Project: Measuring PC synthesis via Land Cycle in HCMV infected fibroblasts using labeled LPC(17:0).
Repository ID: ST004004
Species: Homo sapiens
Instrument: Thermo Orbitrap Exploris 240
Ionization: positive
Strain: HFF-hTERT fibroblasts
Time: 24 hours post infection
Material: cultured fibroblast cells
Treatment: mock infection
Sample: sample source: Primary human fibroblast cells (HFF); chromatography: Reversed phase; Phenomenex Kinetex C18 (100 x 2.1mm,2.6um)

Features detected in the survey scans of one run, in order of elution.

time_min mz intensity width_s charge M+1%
3.28 399.2507 1.4e5 26 1 18
3.44 468.3085 5.0e4 35 - -
3.50 400.3058 5.1e4 35 - -
3.66 500.2772 8.1e4 48 - -
3.85 513.8426 4.7e4 6 - -
3.98 329.2110 1.3e5 13 1 26
4.03 494.3241 1.9e5 42 - -
4.05 425.2146 1.6e5 22 - -
4.06 329.2110 1.4e5 12 - -
4.06 273.2212 4.8e4 48 - -
4.09 403.2326 1.4e5 22 - -
4.09 329.1594 5.7e4 21 - -
4.09 504.3531 4.6e4 13 - -
4.10 482.3241 6.4e4 26 - -
4.11 495.3274 5.8e4 28 - -
4.17 302.3052 5.5e4 30 - -
4.18 614.2438 5.3e4 20 - -
4.20 569.3429 4.5e4 20 - -
4.21 385.2737 2.3e5 22 - -
4.22 520.3397 1.0e5 21 - -
4.22 509.3429 9.2e4 26 - -
4.22 471.3791 6.2e4 17 - -
4.24 545.3430 1.5e5 20 - -
4.24 568.3395 1.2e5 21 - -
4.25 546.2566 3.0e5 25 1 32
4.25 361.2737 2.8e5 24 1 26
4.26 524.2746 5.6e5 24 1 32
4.26 548.2746 2.9e5 25 1 36
4.26 522.3189 9.7e4 26 - -
4.26 386.2771 6.2e4 20 - -
4.26 390.1700 5.6e4 16 - -
4.29 544.3396 4.3e5 23 - -
4.29 570.2565 1.5e5 24 - -
4.29 688.5196 5.3e4 7 - -
4.29 540.2396 4.7e4 13 - -
4.31 576.2693 1.1e5 17 - -
4.31 372.1593 1.0e5 16 1 31
4.31 608.2270 5.2e4 19 - -
4.32 389.2687 8.9e4 17 - -
4.32 644.4939 6.6e4 12 1 47
4.32 466.2927 6.0e4 18 - -
4.32 513.3710 5.6e4 17 - -
4.33 596.3344 9.4e4 15 - -
4.35 555.2909 8.5e4 17 - -
4.35 600.4678 8.3e4 13 1 56
4.36 508.3396 3.1e5 23 - -
4.36 311.1793 1.3e5 17 1 31
4.37 574.2514 1.3e5 16 - -
4.37 598.2514 7.1e4 16 - -
4.39 530.2876 3.7e5 17 1 33
4.39 554.2875 2.2e5 16 - -
4.39 573.3378 1.2e5 16 - -
4.39 556.4416 8.9e4 12 - -
4.39 360.3624 4.8e4 16 - -
4.40 316.1776 1.8e5 13 - -
4.42 552.2695 1.9e5 17 1 36
4.42 337.1562 4.8e4 12 - -
4.43 572.3344 3.7e5 17 - -
4.43 512.4155 7.7e4 16 - -
4.44 228.2321 2.4e5 20 1 18
4.44 332.0916 1.7e5 32 - -
4.44 273.0909 9.7e4 17 - -
4.44 572.2720 9.5e4 16 1 30
4.44 548.3347 7.1e4 12 - -
4.46 528.3083 3.9e5 18 1 34
4.46 400.3421 1.7e5 17 1 26
4.46 387.2894 1.4e5 18 1 33
4.46 570.3551 9.8e4 20 1 46
4.46 536.3346 6.7e4 16 1 41
4.46 346.3315 4.7e4 11 - -
4.47 550.2902 2.0e5 16 1 31
4.47 896.4622 1.5e5 7 1 43
4.47 695.4123 4.7e4 11 - -
4.51 556.3031 1.0e5 14 - -
4.51 706.4519 6.3e4 12 1 44
4.53 518.3216 1.4e5 17 1 34
4.53 285.2423 9.0e4 12 - -
4.53 333.0950 5.8e4 28 - -
4.53 476.2748 5.7e4 17 - -
4.53 468.3894 5.7e4 13 - -
4.53 364.2926 4.9e4 13 - -
4.54 288.9219 8.7e4 132 - -
4.54 258.2699 4.8e4 7 - -
4.55 336.3260 1.4e5 13 1 29
4.55 690.4569 1.2e5 13 1 43
4.55 594.3762 9.3e4 15 - -
4.55 454.2927 7.9e4 16 - -
4.55 427.3610 5.7e4 13 - -
4.57 363.2893 1.5e5 12 - -
4.57 598.3502 9.7e4 12 - -
4.57 325.2348 9.6e4 13 - -
4.57 438.3788 7.2e4 16 - -
4.58 546.3552 4.1e5 14 1 29
4.58 648.4230 1.7e5 24 - -
4.58 399.2506 6.5e4 33 - -
4.58 502.3742 5.7e4 16 - -
4.58 578.2850 5.2e4 15 - -
4.59 339.2892 2.1e5 13 - -
4.59 608.3920 2.0e5 13 - -
4.59 426.3577 1.1e5 15 - -
4.59 251.0467 1.0e5 13 - -
4.59 580.3607 6.6e4 14 - -
4.59 424.3632 5.1e4 12 - -
4.61 504.3083 4.9e5 12 1 31
4.61 524.3345 3.1e5 13 - -
4.61 213.0368 2.4e5 11 - -
4.61 225.0368 9.8e4 10 - -
4.61 630.4782 7.6e4 48 - -
4.61 319.2842 6.8e4 12 - -
4.61 606.3762 5.7e4 27 - -
4.61 226.0446 5.0e4 12 - -
4.62 241.0681 5.1e5 13 - -
4.62 481.3117 1.7e5 14 - -
4.62 649.4264 7.7e4 21 - -
4.63 501.3710 1.3e5 13 - -
4.63 291.0813 6.6e4 7 - -
4.63 422.2173 4.8e4 33 - -
4.65 623.3163 1.1e5 11 1 45
4.65 609.3951 6.6e4 14 - -
4.65 574.3160 5.2e4 24 - -
4.66 583.3238 1.5e5 12 - -
4.66 242.0715 9.8e4 12 - -
4.66 525.3378 9.2e4 13 - -
4.66 341.3049 9.0e4 11 - -
4.66 528.4104 8.3e4 28 - -
4.66 340.2926 6.1e4 13 - -
4.66 394.3526 4.8e4 32 - -
4.66 601.3344 4.8e4 12 - -
4.68 352.3209 1.7e5 9 1 22
4.68 620.3918 1.2e5 21 - -
4.68 303.2318 1.0e5 8 - -
4.68 440.3581 4.6e4 25 - -
4.69 358.3679 2.0e5 13 - -
4.69 576.2672 5.1e4 10 - -
4.70 574.3500 1.5e5 15 - -
4.70 250.0862 1.1e5 11 - -
4.70 658.5094 5.0e4 23 - -
4.72 414.3577 5.3e5 13 1 25
4.72 527.3866 2.0e5 21 1 39
4.72 524.3618 1.0e5 19 - -
4.72 232.0756 9.0e4 7 - -
4.72 642.3420 8.1e4 24 - -
4.72 379.2379 5.3e4 7 - -
4.72 372.2896 4.7e4 7 - -
4.72 621.3953 4.6e4 12 - -
4.73 674.5041 6.1e4 25 - -
4.74 530.3239 1.9e5 10 1 28
4.74 634.4074 1.8e5 17 1 39
4.74 508.3033 1.7e5 11 1 32
4.74 532.3032 1.3e5 12 1 32
4.76 367.2843 1.0e5 10 - -
4.76 389.3050 6.3e4 15 - -
4.76 575.3535 6.3e4 11 - -
4.77 552.3058 1.1e5 12 1 30
4.77 530.2852 1.0e5 11 1 40
4.77 355.0699 9.5e4 17 - -
4.77 574.2877 4.9e4 11 - -
4.79 550.3502 5.6e5 12 1 30
4.79 636.4230 1.8e5 16 - -
4.79 572.3707 5.1e4 15 - -
4.79 441.2985 4.7e4 5 - -
4.80 498.4001 7.4e4 13 - -
4.81 548.3708 1.5e5 11 - -
4.81 430.3889 1.1e5 14 - -
4.81 448.2693 5.4e4 16 - -
4.83 403.2325 9.1e4 25 - -
4.83 285.2212 8.7e4 10 - -
4.83 702.3993 8.2e4 13 1 58
4.83 666.4333 7.4e4 7 - -
4.83 646.4072 6.8e4 4 - -
4.83 454.3736 6.8e4 11 - -
4.83 506.3239 6.7e4 14 - -
4.83 637.4264 6.4e4 12 - -
4.84 280.2633 9.6e4 11 - -
4.84 699.2545 8.7e4 23 - -
4.84 344.3157 7.5e4 12 - -
4.84 221.1172 7.3e4 25 - -
4.84 420.3317 5.3e4 12 - -
4.84 587.4554 4.6e4 12 - -
4.84 496.4206 4.5e4 9 - -
4.85 468.3082 4.8e5 10 1 28
4.85 490.2903 3.1e5 9 - -
4.85 613.4229 1.1e5 11 - -
4.85 473.3398 1.0e5 11 - -
4.85 438.2978 8.3e4 11 - -
4.85 626.2328 6.1e4 5 - -
4.87 662.4386 2.7e5 16 - -
4.87 512.2722 1.6e5 9 - -
4.87 622.3459 1.5e5 8 - -
4.87 258.2699 1.2e5 12 - -
4.87 355.2817 1.1e5 10 - -
4.87 673.3427 9.8e4 11 - -
4.87 327.2892 9.6e4 7 - -
4.87 538.3503 9.2e4 12 - -
4.87 674.4383 7.4e4 27 - -
4.87 223.0636 5.9e4 33 - -
4.87 584.4729 5.8e4 7 - -
4.87 558.3186 5.3e4 9 - -
4.88 599.3387 2.7e5 10 - -
4.88 536.3708 1.0e5 7 - -
